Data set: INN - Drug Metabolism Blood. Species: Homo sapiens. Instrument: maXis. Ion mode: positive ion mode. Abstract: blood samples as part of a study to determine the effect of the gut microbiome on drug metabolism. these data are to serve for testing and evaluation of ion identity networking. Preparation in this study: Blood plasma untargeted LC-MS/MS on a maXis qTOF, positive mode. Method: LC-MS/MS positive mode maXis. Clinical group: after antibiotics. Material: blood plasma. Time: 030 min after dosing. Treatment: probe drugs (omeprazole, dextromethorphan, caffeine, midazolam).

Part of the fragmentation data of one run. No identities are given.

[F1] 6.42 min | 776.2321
146.982 [33%], 223.064 [21%], 225.046 [12%], 266.997 [12%], 281.047 [29%], 282.050 [10%], 285.007 [21%], 297.083 [18%], 298.087 [15%], 299.064 [45%], 341.013 [12%], 355.070 [100%], 356.071 [36%], 357.066 [27%], 359.026 [21%], 371.102 [91%], 372.100 [25%], 374.102 [11%], 429.093 [20%], 430.091 [13%], 431.091 [16%], 445.123 [53%], 446.116 [21%], 503.110 [20%], 575.507 [11%], 597.479 [42%], 721.477 [50%], 722.485 [11%]

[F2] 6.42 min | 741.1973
83.061 [17%], 149.042 [22%], 151.046 [16%], 167.056 [15%], 184.075 [15%], 207.038 [17%], 225.041 [18%], 239.091 [33%], 285.011 [13%], 299.062 [100%], 300.061 [28%], 301.052 [21%], 326.974 [28%], 341.018 [21%], 344.017 [13%], 344.972 [19%], 355.068 [61%], 359.029 [43%], 361.017 [15%], 429.093 [25%], 503.113 [42%], 504.111 [17%], 505.102 [31%], 551.329 [16%], 603.536 [29%], 685.437 [37%], 686.447 [21%], 738.637 [13%]

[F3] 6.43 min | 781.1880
86.097 [2%], 146.981 [7%], 184.073 [50%], 185.078 [4%], 223.065 [3%], 281.052 [3%], 299.057 [3%], 300.057 [2%], 355.068 [6%], 356.069 [8%], 357.070 [5%], 361.028 [2%], 371.104 [4%], 372.108 [4%], 373.098 [3%], 374.101 [3%], 429.087 [3%], 446.116 [2%], 505.104 [2%], 575.495 [6%], 597.485 [12%], 598.489 [5%], 599.483 [2%], 721.478 [8%], 722.481 [6%], 723.485 [2%], 778.231 [2%], 781.188 [100%]

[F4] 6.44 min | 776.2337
146.981 [15%], 149.045 [11%], 223.061 [29%], 227.045 [10%], 281.050 [22%], 285.006 [17%], 297.085 [18%], 299.062 [31%], 300.061 [10%], 341.021 [16%], 355.069 [80%], 356.071 [37%], 357.060 [12%], 359.027 [11%], 360.032 [11%], 371.103 [100%], 372.095 [28%], 373.101 [14%], 429.088 [29%], 431.081 [11%], 445.121 [35%], 446.123 [21%], 503.109 [21%], 575.500 [12%], 597.489 [46%], 598.492 [13%], 721.480 [48%], 776.243 [11%]

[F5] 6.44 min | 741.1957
149.046 [10%], 150.048 [11%], 281.049 [33%], 282.051 [21%], 299.064 [100%], 300.062 [31%], 301.050 [11%], 309.938 [10%], 347.794 [10%], 355.071 [30%], 359.026 [45%], 369.121 [13%], 381.881 [9%], 415.040 [18%], 416.039 [12%], 417.038 [11%], 429.091 [25%], 430.086 [11%], 431.095 [10%], 503.099 [32%], 504.103 [22%], 603.533 [16%], 604.553 [10%], 619.329 [9%], 663.424 [13%], 685.431 [27%], 686.449 [12%], 737.492 [9%]

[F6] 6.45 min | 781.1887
116.107 [3%], 124.086 [4%], 146.981 [7%], 184.073 [100%], 185.080 [4%], 299.071 [4%], 341.016 [3%], 343.778 [2%], 355.075 [3%], 357.069 [3%], 371.105 [7%], 372.095 [3%], 373.102 [7%], 374.091 [2%], 431.084 [4%], 446.114 [3%], 447.119 [5%], 448.112 [3%], 495.251 [2%], 575.501 [10%], 576.505 [3%], 597.487 [19%], 598.483 [7%], 721.477 [19%], 722.482 [9%], 778.234 [4%], 778.591 [3%], 781.187 [61%]

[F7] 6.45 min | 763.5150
86.098 [2%], 101.071 [12%], 125.000 [4%], 184.073 [100%], 185.076 [23%], 186.077 [5%], 360.747 [2%], 480.341 [2%], 759.566 [17%], 760.580 [20%], 761.572 [5%]

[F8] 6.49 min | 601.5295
147.079 [5%], 156.104 [6%], 207.102 [4%], 217.084 [7%], 235.182 [9%], 245.283 [5%], 247.093 [4%], 256.816 [5%], 258.823 [11%], 289.058 [4%], 302.893 [4%], 316.184 [5%], 373.240 [6%], 377.135 [7%], 385.243 [7%], 396.996 [5%], 404.020 [5%], 431.128 [5%], 431.941 [4%], 464.757 [6%], 509.068 [5%], 513.483 [6%], 545.484 [6%], 556.354 [6%], 569.459 [7%], 599.503 [6%], 599.542 [5%], 601.526 [100%]

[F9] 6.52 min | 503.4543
80.948 [24%], 167.912 [11%], 175.031 [7%], 196.864 [7%], 206.868 [7%], 218.924 [8%], 226.952 [11%], 249.913 [8%], 253.143 [8%], 261.015 [8%], 284.806 [10%], 286.903 [9%], 306.812 [7%], 334.173 [7%], 334.961 [7%], 342.779 [7%], 399.954 [8%], 417.337 [7%], 437.155 [8%], 441.811 [9%], 445.083 [8%], 455.413 [7%], 468.202 [10%], 500.291 [9%], 500.766 [7%], 501.334 [8%], 501.375 [15%], 503.459 [100%]

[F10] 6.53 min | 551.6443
123.078 [76%], 133.984 [68%], 136.047 [83%], 165.091 [39%], 188.848 [68%], 206.894 [41%], 217.081 [59%], 268.268 [61%], 293.022 [51%], 298.341 [100%], 308.949 [76%], 312.848 [68%], 313.287 [80%], 335.271 [66%], 339.977 [95%], 431.251 [49%], 435.241 [59%], 483.998 [51%], 508.804 [68%], 515.443 [46%], 516.963 [54%], 517.632 [61%], 524.815 [59%], 535.443 [63%], 548.063 [41%], 548.988 [44%], 549.357 [61%], 549.631 [56%]

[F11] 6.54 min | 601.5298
80.948 [7%], 117.957 [5%], 158.988 [5%], 162.995 [8%], 167.070 [7%], 190.902 [11%], 228.999 [8%], 235.908 [5%], 260.814 [5%], 278.919 [4%], 281.095 [5%], 313.802 [5%], 322.234 [5%], 370.209 [5%], 416.132 [4%], 431.113 [8%], 432.299 [4%], 432.696 [6%], 459.025 [6%], 474.982 [4%], 540.229 [4%], 543.468 [10%], 557.497 [4%], 581.406 [4%], 582.982 [7%], 599.348 [6%], 599.410 [5%], 601.530 [100%]

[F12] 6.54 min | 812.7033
138.906 [8%], 184.073 [100%], 185.077 [13%], 241.842 [5%], 264.269 [40%], 265.267 [12%], 305.014 [11%], 344.230 [5%], 345.123 [6%], 420.747 [7%], 444.325 [8%], 602.652 [6%], 611.280 [5%], 614.642 [11%], 615.623 [6%], 616.667 [7%], 632.630 [12%], 633.645 [11%], 643.513 [5%], 685.382 [5%], 734.095 [5%], 767.995 [5%], 789.977 [5%], 794.680 [17%], 795.689 [15%], 808.584 [18%], 809.593 [23%], 810.587 [10%]

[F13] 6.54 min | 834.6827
86.097 [12%], 146.982 [12%], 156.989 [11%], 164.933 [12%], 172.172 [10%], 180.943 [12%], 184.073 [46%], 258.034 [13%], 299.156 [12%], 360.322 [12%], 420.015 [10%], 441.269 [11%], 469.079 [14%], 499.370 [11%], 582.711 [12%], 620.418 [13%], 647.495 [13%], 648.508 [16%], 679.455 [20%], 754.693 [10%], 771.487 [13%], 780.458 [10%], 780.553 [54%], 820.726 [10%], 830.575 [12%], 831.583 [16%], 831.709 [18%], 834.682 [100%]

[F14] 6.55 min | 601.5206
90.981 [7%], 136.049 [17%], 194.995 [8%], 278.807 [9%], 291.901 [8%], 313.175 [6%], 342.988 [9%], 346.236 [9%], 346.779 [7%], 348.805 [6%], 349.769 [9%], 375.113 [8%], 389.166 [7%], 420.334 [12%], 423.247 [8%], 428.051 [6%], 429.127 [7%], 430.024 [10%], 449.430 [8%], 494.756 [8%], 533.309 [8%], 534.202 [13%], 535.677 [7%], 551.222 [8%], 598.498 [11%], 599.153 [7%], 599.461 [6%], 601.529 [100%]

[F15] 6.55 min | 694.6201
236.997 [8%], 258.816 [9%], 293.117 [11%], 300.819 [7%], 337.173 [10%], 341.209 [10%], 347.751 [9%], 349.271 [11%], 357.749 [8%], 363.695 [6%], 377.970 [7%], 426.932 [12%], 466.864 [9%], 469.341 [7%], 492.308 [8%], 509.271 [9%], 510.978 [9%], 526.723 [10%], 561.216 [9%], 581.562 [7%], 622.238 [12%], 640.373 [9%], 647.423 [11%], 651.551 [10%], 675.594 [39%], 676.596 [21%], 679.610 [11%], 694.621 [100%]

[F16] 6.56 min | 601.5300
111.078 [9%], 117.055 [7%], 140.071 [10%], 193.052 [7%], 198.012 [6%], 203.028 [7%], 217.082 [7%], 258.989 [5%], 269.962 [6%], 284.816 [5%], 295.121 [7%], 305.915 [6%], 314.778 [5%], 333.172 [6%], 359.141 [6%], 359.972 [6%], 360.081 [10%], 370.737 [6%], 376.873 [5%], 523.360 [6%], 558.996 [7%], 567.372 [7%], 567.435 [5%], 570.111 [7%], 599.479 [11%], 599.520 [6%], 599.894 [7%], 601.525 [100%]

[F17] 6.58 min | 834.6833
184.075 [34%], 220.954 [13%], 380.253 [19%], 426.786 [10%], 435.072 [13%], 455.124 [10%], 462.690 [12%], 478.346 [12%], 530.609 [10%], 558.843 [10%], 575.364 [13%], 575.492 [20%], 589.364 [12%], 619.952 [10%], 648.508 [17%], 721.500 [12%], 722.548 [16%], 771.497 [11%], 777.009 [12%], 780.544 [26%], 781.552 [19%], 782.182 [17%], 782.557 [10%], 790.230 [12%], 830.572 [15%], 831.566 [29%], 832.653 [11%], 834.676 [100%]

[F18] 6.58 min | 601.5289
80.947 [13%], 115.963 [9%], 178.996 [9%], 191.898 [6%], 206.895 [6%], 231.011 [8%], 256.770 [5%], 285.801 [6%], 295.273 [8%], 342.302 [7%], 361.225 [8%], 384.768 [6%], 400.734 [9%], 432.778 [7%], 448.938 [6%], 453.252 [9%], 465.750 [9%], 484.278 [6%], 488.470 [6%], 503.115 [11%], 509.381 [8%], 541.326 [8%], 543.317 [7%], 559.061 [6%], 597.920 [8%], 599.201 [6%], 599.690 [8%], 601.524 [100%]

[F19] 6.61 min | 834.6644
179.001 [23%], 184.075 [48%], 196.881 [24%], 218.921 [24%], 258.936 [21%], 266.821 [28%], 350.992 [36%], 375.081 [21%], 379.149 [25%], 437.213 [31%], 443.109 [24%], 457.042 [21%], 477.215 [25%], 478.876 [23%], 487.731 [31%], 648.524 [24%], 675.617 [29%], 780.549 [100%], 781.559 [64%], 803.054 [24%], 813.629 [32%], 815.099 [22%], 830.562 [97%], 831.419 [22%], 831.587 [34%], 831.698 [24%], 832.235 [44%], 832.584 [56%]

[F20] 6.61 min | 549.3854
142.938 [50%], 181.082 [35%], 190.919 [34%], 192.940 [28%], 236.978 [53%], 251.142 [36%], 264.883 [46%], 268.284 [76%], 284.822 [22%], 294.936 [46%], 298.347 [28%], 317.135 [24%], 341.307 [36%], 358.891 [57%], 361.796 [27%], 362.155 [35%], 375.006 [27%], 399.799 [46%], 447.282 [34%], 450.867 [34%], 459.801 [46%], 460.414 [30%], 479.694 [23%], 498.662 [55%], 546.312 [41%], 547.365 [86%], 547.475 [41%], 549.388 [100%]

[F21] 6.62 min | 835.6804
146.986 [11%], 184.073 [41%], 195.103 [11%], 240.098 [14%], 266.116 [14%], 319.000 [14%], 355.078 [14%], 393.261 [15%], 440.720 [14%], 443.233 [12%], 470.708 [11%], 478.335 [12%], 487.747 [16%], 503.733 [12%], 543.678 [14%], 597.485 [19%], 604.278 [14%], 619.434 [15%], 671.480 [13%], 689.755 [11%], 721.474 [15%], 772.544 [18%], 779.209 [14%], 780.557 [75%], 781.557 [46%], 831.591 [11%], 833.610 [12%], 835.675 [100%]

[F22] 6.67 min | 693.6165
80.949 [8%], 140.900 [7%], 196.995 [7%], 204.985 [8%], 209.099 [5%], 270.020 [8%], 289.082 [5%], 296.775 [7%], 338.788 [6%], 359.896 [13%], 364.981 [9%], 397.846 [7%], 439.313 [23%], 483.305 [7%], 489.407 [5%], 512.787 [5%], 519.971 [5%], 552.961 [6%], 610.587 [7%], 634.011 [5%], 636.653 [6%], 653.004 [7%], 675.613 [16%], 676.600 [13%], 677.586 [16%], 678.602 [8%], 691.148 [5%], 693.610 [100%]

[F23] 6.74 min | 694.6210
107.967 [12%], 137.003 [6%], 137.070 [8%], 206.897 [7%], 216.920 [7%], 294.935 [8%], 300.805 [7%], 315.951 [10%], 319.264 [8%], 323.120 [7%], 332.264 [20%], 343.224 [7%], 363.932 [7%], 387.171 [8%], 439.305 [9%], 447.117 [8%], 480.667 [9%], 488.800 [6%], 527.114 [7%], 552.580 [6%], 555.277 [7%], 562.937 [6%], 592.656 [9%], 598.233 [6%], 637.528 [8%], 675.592 [11%], 676.609 [12%], 694.616 [100%]

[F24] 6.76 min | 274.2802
80.947 [100%], 107.966 [38%], 187.995 [25%], 200.067 [28%], 221.870 [38%], 241.827 [59%], 252.907 [31%], 256.269 [51%]

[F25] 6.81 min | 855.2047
192.030 [12%], 194.131 [8%], 200.039 [14%], 225.904 [14%], 283.031 [14%], 283.061 [14%], 300.893 [10%], 319.221 [13%], 327.149 [9%], 332.967 [14%], 342.033 [8%], 356.075 [18%], 357.083 [9%], 360.050 [11%], 361.249 [12%], 371.101 [30%], 373.094 [10%], 389.990 [10%], 445.120 [9%], 446.135 [11%], 574.609 [10%], 605.971 [11%], 637.990 [9%], 666.488 [11%], 719.641 [9%], 799.542 [24%], 853.517 [10%], 855.200 [100%]

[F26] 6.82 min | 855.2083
131.854 [4%], 149.049 [3%], 192.905 [3%], 225.052 [3%], 281.049 [3%], 283.989 [3%], 288.012 [3%], 297.080 [4%], 355.070 [9%], 356.065 [10%], 357.067 [4%], 359.018 [3%], 361.021 [3%], 370.989 [3%], 371.109 [6%], 372.098 [5%], 373.103 [14%], 375.092 [3%], 403.705 [2%], 433.083 [3%], 446.120 [9%], 447.114 [7%], 521.953 [3%], 587.686 [3%], 662.463 [3%], 781.557 [2%], 852.461 [3%], 855.204 [100%]

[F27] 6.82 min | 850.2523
223.064 [33%], 224.063 [20%], 241.089 [18%], 266.998 [47%], 281.050 [28%], 299.062 [16%], 300.061 [22%], 302.075 [21%], 341.023 [14%], 355.071 [100%], 356.069 [54%], 357.069 [33%], 359.026 [22%], 371.102 [89%], 372.104 [35%], 373.094 [40%], 429.097 [54%], 430.073 [15%], 431.086 [18%], 445.117 [65%], 446.123 [27%], 506.099 [16%], 509.032 [17%], 551.032 [14%], 638.943 [14%], 780.568 [53%], 847.637 [21%], 848.530 [20%]

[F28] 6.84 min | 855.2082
223.068 [3%], 281.049 [2%], 283.047 [3%], 285.013 [2%], 286.011 [2%], 298.089 [3%], 299.073 [6%], 301.050 [2%], 341.017 [2%], 355.072 [5%], 356.069 [5%], 357.070 [7%], 358.064 [2%], 359.050 [2%], 371.103 [8%], 372.106 [3%], 373.098 [6%], 374.102 [4%], 430.084 [3%], 431.076 [2%], 445.124 [3%], 446.125 [6%], 447.111 [5%], 448.119 [3%], 503.111 [2%], 798.829 [2%], 852.252 [2%], 855.206 [100%]

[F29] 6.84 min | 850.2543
146.985 [11%], 223.044 [12%], 223.064 [14%], 224.064 [12%], 225.041 [22%], 281.051 [25%], 285.012 [11%], 287.006 [12%], 297.085 [18%], 299.063 [33%], 341.019 [15%], 355.071 [95%], 356.069 [27%], 357.066 [13%], 358.997 [14%], 359.027 [26%], 371.104 [100%], 372.104 [33%], 415.042 [18%], 429.092 [28%], 430.096 [11%], 431.081 [15%], 445.124 [43%], 446.133 [16%], 579.123 [19%], 780.546 [25%], 781.551 [12%], 848.530 [15%]

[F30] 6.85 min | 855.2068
82.949 [3%], 149.048 [4%], 266.989 [3%], 285.008 [3%], 298.089 [3%], 299.057 [4%], 300.069 [5%], 323.148 [4%], 344.017 [3%], 358.169 [4%], 359.062 [4%], 371.104 [14%], 372.105 [10%], 373.100 [19%], 374.056 [4%], 395.210 [3%], 402.034 [3%], 430.096 [5%], 445.114 [5%], 446.121 [5%], 447.120 [4%], 551.676 [4%], 580.717 [4%], 851.850 [4%], 852.229 [5%], 853.235 [4%], 853.485 [4%], 855.208 [100%]

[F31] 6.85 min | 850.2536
147.985 [14%], 219.958 [14%], 241.094 [15%], 281.049 [24%], 281.842 [18%], 282.048 [23%], 283.049 [19%], 341.020 [21%], 355.068 [100%], 356.073 [25%], 357.070 [23%], 359.049 [17%], 371.104 [97%], 373.096 [44%], 429.079 [29%], 430.101 [17%], 431.095 [27%], 445.117 [28%], 449.098 [14%], 473.297 [17%], 503.104 [27%], 595.189 [15%], 645.350 [17%], 721.479 [28%], 780.547 [40%], 781.558 [35%], 848.614 [16%], 850.255 [27%]

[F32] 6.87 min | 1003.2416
85.102 [13%], 225.062 [14%], 237.111 [14%], 281.023 [14%], 299.144 [13%], 308.902 [15%], 324.972 [13%], 334.929 [13%], 344.867 [12%], 355.065 [29%], 368.795 [13%], 371.103 [12%], 372.106 [36%], 445.119 [18%], 446.126 [23%], 447.116 [14%], 448.115 [12%], 577.132 [13%], 635.139 [12%], 678.698 [14%], 716.368 [14%], 780.572 [20%], 784.961 [13%], 838.500 [14%], 865.551 [14%], 1001.162 [14%], 1001.546 [12%], 1003.246 [100%]

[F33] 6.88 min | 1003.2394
167.054 [12%], 181.015 [18%], 188.994 [11%], 198.861 [11%], 225.047 [13%], 299.059 [18%], 301.054 [10%], 341.015 [10%], 370.915 [17%], 371.108 [28%], 415.031 [10%], 415.780 [10%], 430.097 [11%], 445.124 [15%], 447.137 [11%], 520.131 [11%], 520.773 [13%], 547.023 [10%], 576.160 [17%], 597.474 [10%], 603.506 [13%], 717.020 [10%], 770.935 [13%], 855.869 [11%], 999.025 [11%], 999.283 [12%], 1000.282 [11%], 1003.244 [100%]

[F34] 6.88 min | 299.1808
80.949 [55%], 174.124 [55%], 242.935 [100%], 254.177 [61%], 261.233 [64%]

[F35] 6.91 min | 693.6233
190.898 [4%], 226.947 [4%], 237.111 [6%], 248.175 [5%], 294.974 [4%], 326.856 [4%], 378.989 [5%], 404.137 [5%], 439.316 [15%], 449.990 [5%], 451.356 [4%], 454.998 [4%], 460.868 [4%], 468.214 [5%], 470.877 [5%], 509.193 [5%], 509.871 [5%], 525.881 [4%], 533.026 [5%], 544.849 [5%], 557.821 [4%], 568.197 [4%], 650.969 [5%], 675.599 [8%], 676.597 [14%], 679.639 [5%], 692.051 [5%], 693.615 [100%]

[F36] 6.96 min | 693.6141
80.948 [6%], 138.905 [4%], 150.064 [6%], 150.934 [8%], 165.925 [4%], 175.045 [5%], 182.890 [6%], 184.887 [6%], 206.896 [6%], 254.829 [4%], 280.805 [8%], 326.876 [7%], 352.078 [7%], 354.909 [7%], 371.157 [5%], 435.232 [4%], 446.845 [7%], 450.778 [6%], 463.285 [6%], 467.266 [5%], 497.844 [6%], 560.487 [5%], 645.391 [5%], 675.598 [9%], 676.637 [5%], 690.522 [4%], 691.573 [6%], 693.616 [100%]

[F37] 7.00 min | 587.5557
80.955 [10%], 98.918 [10%], 160.032 [12%], 214.836 [10%], 220.011 [9%], 235.965 [12%], 248.996 [11%], 256.816 [10%], 299.138 [29%], 301.159 [9%], 310.310 [8%], 325.935 [8%], 330.014 [13%], 334.761 [11%], 377.097 [9%], 387.181 [11%], 389.330 [9%], 393.289 [9%], 410.827 [9%], 422.707 [9%], 426.778 [8%], 451.011 [8%], 512.964 [10%], 580.040 [13%], 584.257 [8%], 585.447 [9%], 585.541 [9%], 587.552 [100%]

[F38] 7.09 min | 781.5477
80.949 [11%], 109.106 [5%], 122.101 [10%], 146.984 [18%], 175.041 [5%], 184.073 [100%], 185.079 [5%], 233.120 [7%], 256.821 [6%], 291.859 [5%], 294.016 [5%], 323.127 [7%], 335.860 [5%], 389.050 [5%], 437.196 [5%], 482.847 [5%], 575.522 [10%], 576.521 [11%], 597.485 [30%], 598.489 [11%], 599.486 [6%], 646.136 [5%], 665.590 [5%], 668.551 [5%], 709.135 [5%], 721.482 [25%], 722.470 [16%], 773.930 [5%]

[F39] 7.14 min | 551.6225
82.943 [7%], 100.851 [9%], 113.131 [5%], 158.964 [6%], 180.958 [4%], 193.020 [4%], 196.869 [6%], 221.116 [5%], 226.950 [6%], 265.869 [5%], 271.868 [5%], 280.798 [7%], 295.148 [6%], 318.851 [5%], 323.158 [5%], 354.249 [4%], 358.776 [5%], 372.994 [6%], 373.931 [7%], 418.779 [4%], 426.202 [6%], 436.827 [6%], 437.206 [5%], 482.003 [6%], 491.128 [6%], 505.001 [6%], 548.817 [8%], 551.630 [100%]

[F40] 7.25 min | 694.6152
132.986 [10%], 176.134 [8%], 218.922 [12%], 259.054 [13%], 264.859 [9%], 291.867 [15%], 297.107 [13%], 334.845 [9%], 341.111 [13%], 368.824 [8%], 400.819 [9%], 410.985 [9%], 419.875 [9%], 441.312 [15%], 450.442 [8%], 451.024 [11%], 473.166 [10%], 473.341 [9%], 477.738 [8%], 479.836 [10%], 503.291 [15%], 580.982 [8%], 640.881 [8%], 675.596 [28%], 676.604 [9%], 677.516 [9%], 679.587 [13%], 694.625 [100%]

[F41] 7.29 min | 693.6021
101.074 [5%], 158.981 [5%], 197.018 [5%], 216.920 [9%], 221.018 [6%], 225.874 [5%], 258.913 [9%], 306.829 [5%], 309.299 [6%], 311.292 [8%], 353.901 [6%], 360.788 [6%], 390.784 [5%], 413.772 [5%], 439.313 [10%], 489.263 [5%], 512.989 [5%], 579.016 [5%], 602.956 [5%], 613.792 [6%], 634.105 [5%], 664.934 [5%], 669.009 [6%], 673.598 [5%], 675.616 [23%], 676.605 [8%], 691.006 [6%], 693.611 [100%]

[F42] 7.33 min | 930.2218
80.947 [7%], 225.063 [6%], 261.852 [6%], 264.850 [8%], 290.170 [7%], 294.821 [5%], 297.088 [7%], 299.059 [5%], 300.062 [6%], 338.900 [8%], 363.781 [6%], 371.104 [9%], 373.107 [6%], 445.128 [5%], 534.243 [7%], 597.034 [7%], 603.529 [5%], 620.812 [6%], 622.917 [5%], 624.500 [6%], 644.841 [5%], 646.910 [7%], 655.147 [5%], 689.660 [6%], 797.904 [5%], 880.368 [5%], 915.267 [6%], 930.221 [100%]

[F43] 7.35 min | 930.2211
226.953 [9%], 251.115 [12%], 263.233 [11%], 286.008 [15%], 303.769 [11%], 352.854 [8%], 356.099 [10%], 359.023 [12%], 372.098 [10%], 373.004 [9%], 391.896 [11%], 393.304 [12%], 421.222 [11%], 429.086 [11%], 460.900 [10%], 521.784 [10%], 563.777 [8%], 564.433 [12%], 634.682 [13%], 645.611 [8%], 649.556 [12%], 671.586 [10%], 733.609 [9%], 734.790 [11%], 741.413 [10%], 862.582 [9%], 880.492 [12%], 930.224 [100%]

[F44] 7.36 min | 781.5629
86.097 [11%], 121.099 [4%], 125.001 [4%], 137.132 [4%], 146.982 [34%], 184.073 [100%], 224.870 [4%], 243.948 [3%], 254.823 [3%], 270.073 [4%], 286.832 [3%], 387.276 [3%], 448.162 [3%], 465.224 [4%], 483.998 [3%], 524.302 [3%], 549.232 [5%], 575.507 [10%], 576.786 [4%], 597.486 [28%], 598.493 [9%], 599.487 [5%], 614.953 [4%], 721.459 [6%], 721.505 [5%], 721.547 [3%], 753.438 [4%], 779.188 [3%]

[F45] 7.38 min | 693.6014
121.011 [21%], 177.125 [19%], 197.927 [19%], 206.898 [30%], 210.893 [31%], 213.054 [24%], 237.014 [18%], 286.910 [18%], 317.879 [19%], 334.975 [20%], 364.968 [20%], 423.318 [20%], 426.131 [20%], 440.305 [15%], 519.750 [16%], 539.319 [17%], 542.696 [17%], 564.947 [16%], 668.845 [21%], 675.597 [100%], 676.622 [38%], 677.604 [44%], 678.602 [20%], 690.353 [22%], 690.461 [16%], 690.974 [15%], 691.186 [21%], 691.358 [18%]

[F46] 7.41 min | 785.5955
86.100 [3%], 90.976 [5%], 97.066 [3%], 109.102 [3%], 124.998 [2%], 128.009 [2%], 146.980 [4%], 184.072 [100%], 185.076 [11%], 260.007 [3%], 288.936 [2%], 384.854 [2%], 399.939 [2%], 421.813 [2%], 498.823 [3%], 504.107 [3%], 535.865 [3%], 576.518 [4%], 577.532 [3%], 598.488 [8%], 606.814 [3%], 630.716 [2%], 722.467 [3%], 781.552 [10%], 782.567 [8%], 783.193 [3%], 783.562 [5%], 785.594 [10%]

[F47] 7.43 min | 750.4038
79.054 [10%], 121.099 [13%], 203.174 [11%], 216.925 [37%], 218.918 [10%], 226.950 [20%], 238.087 [10%], 328.992 [10%], 343.766 [10%], 345.256 [13%], 352.892 [19%], 420.894 [15%], 473.157 [24%], 485.840 [10%], 549.656 [11%], 611.768 [11%], 613.567 [15%], 681.702 [11%], 693.347 [11%], 694.354 [13%], 707.493 [17%], 708.509 [10%], 709.378 [100%], 710.384 [61%], 711.201 [10%], 711.382 [42%], 712.386 [14%], 746.890 [11%]

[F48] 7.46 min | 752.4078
80.951 [5%], 120.967 [11%], 124.999 [8%], 133.105 [6%], 163.146 [7%], 184.073 [100%], 184.222 [6%], 185.077 [8%], 216.922 [12%], 352.894 [6%], 402.203 [6%], 471.141 [7%], 490.174 [7%], 548.784 [6%], 597.729 [6%], 654.336 [6%], 677.324 [9%], 693.358 [10%], 705.891 [6%], 708.497 [6%], 709.378 [35%], 710.310 [6%], 710.386 [17%], 711.381 [36%], 712.383 [16%], 714.099 [6%], 747.047 [8%], 750.537 [13%]

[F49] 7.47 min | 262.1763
90.978 [5%], 138.098 [6%], 181.003 [4%], 220.008 [4%], 220.165 [4%], 244.115 [6%], 246.126 [6%], 260.254 [6%], 262.179 [100%]
